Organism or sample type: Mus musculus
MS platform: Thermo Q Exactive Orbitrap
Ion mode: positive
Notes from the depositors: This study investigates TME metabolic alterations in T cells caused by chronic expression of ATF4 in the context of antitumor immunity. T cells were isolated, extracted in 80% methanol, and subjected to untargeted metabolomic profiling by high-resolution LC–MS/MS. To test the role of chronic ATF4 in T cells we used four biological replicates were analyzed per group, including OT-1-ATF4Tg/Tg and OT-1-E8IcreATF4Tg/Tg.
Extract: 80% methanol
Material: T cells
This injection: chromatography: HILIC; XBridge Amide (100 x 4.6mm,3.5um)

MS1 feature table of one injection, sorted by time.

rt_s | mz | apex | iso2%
1018 | 77.0709 | 2.0e4 | -
1018 | 199.0899 | 1.6e4 | -
1020 | 227.1022 | 1.9e4 | -
1020 | 153.0656 | 1.9e4 | -
1020 | 138.9382 | 1.6e4 | -
1021 | 176.1160 | 7.0e4 | -
1021 | 175.1076 | 4.2e4 | -
1021 | 175.1252 | 2.7e4 | -
1021 | 175.1109 | 2.5e4 | -
1023 | 271.0329 | 2.1e4 | -
1023 | 75.0917 | 2.0e4 | -
1025 | 219.0827 | 2.6e4 | -
1025 | 251.0302 | 2.2e4 | -
1025 | 162.8992 | 2.2e4 | -
1026 | 152.0538 | 4.7e4 | -
1026 | 132.0844 | 4.4e4 | -
1026 | 94.0651 | 3.1e4 | -
1026 | 166.0930 | 2.1e4 | -
1026 | 172.1693 | 1.8e4 | -
1026 | 146.1530 | 1.6e4 | -
1028 | 268.1036 | 1.4e5 | -
1028 | 183.0762 | 3.1e4 | -
1028 | 179.1285 | 2.8e4 | -
1028 | 276.1336 | 2.5e4 | -
1028 | 261.1230 | 2.0e4 | -
1028 | 189.1020 | 1.9e4 | -
1028 | 180.1016 | 1.6e4 | -
1030 | 124.0392 | 2.6e5 | -
1030 | 357.2488 | 1.4e5 | -
1030 | 185.0918 | 7.1e4 | -
1030 | 228.1339 | 3.3e4 | -
1030 | 259.1284 | 2.5e4 | -
1030 | 153.0656 | 2.4e4 | -
1030 | 166.0800 | 2.3e4 | -
1030 | 308.0902 | 2.2e4 | -
1030 | 133.0687 | 2.1e4 | -
1030 | 215.1023 | 2.0e4 | -
1030 | 218.8595 | 1.8e4 | -
1030 | 220.1328 | 1.7e4 | -
1030 | 136.0867 | 1.6e4 | -
1032 | 133.0315 | 6.7e4 | -
1032 | 251.1498 | 1.7e4 | -
1033 | 144.0654 | 7.8e4 | -
1033 | 148.1158 | 3.8e4 | -
1033 | 236.1218 | 1.9e4 | -
1035 | 227.1386 | 9.3e4 | -
1040 | 161.1282 | 1.5e5 | -
1040 | 146.1750 | 2.4e4 | -
1042 | 132.1133 | 3.6e4 | -
1042 | 213.1130 | 1.7e4 | -
1044 | 168.0914 | 1.8e4 | -
1044 | 164.1360 | 1.6e4 | -
1046 | 91.0582 | 3.7e4 | -
1046 | 110.0712 | 1.9e4 | -
1047 | 94.9295 | 7.2e4 | -
1047 | 229.1179 | 2.2e4 | -
1047 | 98.0600 | 1.9e4 | -
1049 | 189.1594 | 1.1e5 | -
1049 | 147.1707 | 4.2e4 | -
1049 | 124.0238 | 2.3e4 | -
1049 | 210.1001 | 2.2e4 | -
1049 | 224.1389 | 2.1e4 | -
1049 | 62.9819 | 1.8e4 | -
1049 | 226.0731 | 1.7e4 | -
1049 | 156.1494 | 1.6e4 | -
1051 | 212.8514 | 2.9e4 | -
1051 | 146.1850 | 2.6e4 | -
1051 | 60.0575 | 1.8e4 | -
1052 | 131.0855 | 1.8e4 | -
1052 | 187.0962 | 1.6e4 | -
1054 | 369.2487 | 3.2e5 | -
1054 | 132.1178 | 4.3e4 | -
1054 | 309.1647 | 2.6e4 | -
1054 | 163.1115 | 2.6e4 | -
1054 | 118.0918 | 2.5e4 | -
1054 | 140.0015 | 1.7e4 | -
1056 | 185.1282 | 1.4e5 | -
1056 | 146.1590 | 1.0e5 | -
1056 | 243.1576 | 6.2e4 | -
1056 | 231.1699 | 5.2e4 | -
1056 | 175.1308 | 2.1e4 | -
1058 | 132.0966 | 2.0e5 | -
1058 | 118.0819 | 5.3e4 | -
1059 | 132.0845 | 6.0e4 | -
1059 | 132.1194 | 5.1e4 | -
1059 | 118.0717 | 1.6e4 | -
1059 | 396.4129 | 1.6e4 | -
1063 | 118.0827 | 6.2e4 | -
1063 | 166.0802 | 3.1e4 | -
1063 | 184.0643 | 1.9e4 | -
1063 | 236.1389 | 1.6e4 | -
1065 | 132.0611 | 2.2e4 | -
1065 | 244.0106 | 2.1e4 | -
1065 | 153.0654 | 1.9e4 | -
1070 | 234.1484 | 3.5e4 | -
1070 | 184.0632 | 1.9e4 | -
1070 | 125.0425 | 1.9e4 | -
1072 | 114.0661 | 3.8e4 | -
1072 | 117.0657 | 3.4e4 | -
1072 | 135.0802 | 3.0e4 | -
1072 | 269.1067 | 1.9e4 | -
1077 | 222.0287 | 1.8e5 | -
1077 | 215.1387 | 6.0e4 | -
1077 | 262.0501 | 5.9e4 | -
1077 | 146.1746 | 3.3e4 | -
1077 | 184.0807 | 2.7e4 | -
1077 | 132.0773 | 2.4e4 | -
1077 | 304.0967 | 2.0e4 | -
1077 | 101.1072 | 1.7e4 | -
1077 | 118.0935 | 1.6e4 | -
1077 | 198.1315 | 1.6e4 | -
1077 | 161.1105 | 1.6e4 | -
1078 | 132.1069 | 2.1e5 | -
1078 | 206.0549 | 1.5e5 | -
1078 | 166.0933 | 2.7e4 | -
1080 | 106.0456 | 1.7e4 | -
1082 | 338.1608 | 1.7e4 | -
1084 | 247.1659 | 2.3e4 | -
1084 | 121.0395 | 1.7e4 | -
1085 | 132.0969 | 2.2e5 | -
1085 | 176.8750 | 4.7e4 | -
1085 | 184.0641 | 2.7e4 | -
1085 | 262.9774 | 2.1e4 | -
1085 | 181.1081 | 2.0e4 | -
1085 | 83.0625 | 1.8e4 | -
1085 | 243.1334 | 1.8e4 | -
1087 | 146.1593 | 1.2e5 | -
1087 | 134.1059 | 1.1e5 | -
1087 | 152.1180 | 1.9e4 | -
1087 | 178.1335 | 1.9e4 | -
1087 | 108.0681 | 1.8e4 | -
1087 | 153.0653 | 1.7e4 | -
1087 | 184.1804 | 1.7e4 | -
1089 | 185.0763 | 1.9e5 | -
1091 | 184.0815 | 2.5e4 | -
1091 | 194.0923 | 2.2e4 | -
1092 | 132.0772 | 1.9e4 | -
1094 | 153.0650 | 2.2e4 | -
1094 | 224.0269 | 1.7e4 | -
1098 | 132.0967 | 1.8e5 | -
1098 | 118.0826 | 5.3e4 | -
1098 | 244.1186 | 1.8e4 | -
1098 | 129.0739 | 1.7e4 | -
1099 | 133.0989 | 7.7e4 | -
1099 | 156.1129 | 1.7e4 | -
1099 | 191.1175 | 1.7e4 | -
1101 | 224.1389 | 1.9e4 | -
1101 | 167.1006 | 1.7e4 | -
1101 | 168.1129 | 1.6e4 | -
1103 | 153.0653 | 2.0e4 | -
1103 | 133.0605 | 1.7e4 | -
1104 | 210.1233 | 1.6e4 | -
1106 | 304.0967 | 1.6e4 | -
1108 | 201.1594 | 1.7e4 | -
1113 | 132.0968 | 1.8e5 | -
1113 | 60.0571 | 1.9e4 | -
1113 | 220.1328 | 1.6e4 | -
1115 | 153.0653 | 2.0e4 | -
1117 | 148.0874 | 2.5e4 | -
1117 | 212.1390 | 2.0e4 | -
1117 | 166.0932 | 1.9e4 | -
1118 | 198.0870 | 5.2e4 | -
1118 | 158.1174 | 5.0e4 | -
1120 | 184.0638 | 2.4e4 | -
1120 | 147.0550 | 2.3e4 | -
1120 | 118.0918 | 2.2e4 | -
1120 | 114.8928 | 1.9e4 | -
1120 | 179.1257 | 1.9e4 | -
1120 | 162.8992 | 1.8e4 | -
1122 | 198.2087 | 3.5e5 | -
1122 | 191.1175 | 1.7e4 | -
1122 | 193.0969 | 1.7e4 | -
1124 | 132.0966 | 1.9e5 | -
1124 | 146.1595 | 1.1e5 | -
1124 | 159.0995 | 1.6e4 | -
1125 | 146.1763 | 2.3e4 | -
1125 | 200.8935 | 1.7e4 | -
1127 | 60.0575 | 2.5e4 | -
1127 | 166.0543 | 2.1e4 | -
1127 | 184.0633 | 1.8e4 | -
1129 | 103.0501 | 1.7e4 | -
1129 | 194.0922 | 1.6e4 | -
1132 | 122.0712 | 1.8e4 | -
1134 | 244.1902 | 1.7e4 | -
1136 | 183.1238 | 2.7e4 | -
1137 | 209.0918 | 6.1e4 | -
1137 | 231.1427 | 5.8e4 | -
1137 | 208.0747 | 2.4e4 | -
1137 | 146.0869 | 1.7e4 | -
1137 | 217.1542 | 1.6e4 | -
1139 | 132.1182 | 5.0e4 | -
1139 | 146.1848 | 3.3e4 | -
1139 | 159.0762 | 2.1e4 | -
1141 | 104.1069 | 6.8e4 | -
1143 | 146.1446 | 3.1e4 | -
1143 | 114.8928 | 1.8e4 | -
1143 | 132.0773 | 1.7e4 | -
1148 | 132.0844 | 4.4e4 | -
1148 | 153.0654 | 1.7e4 | -
1151 | 196.1257 | 2.7e4 | -
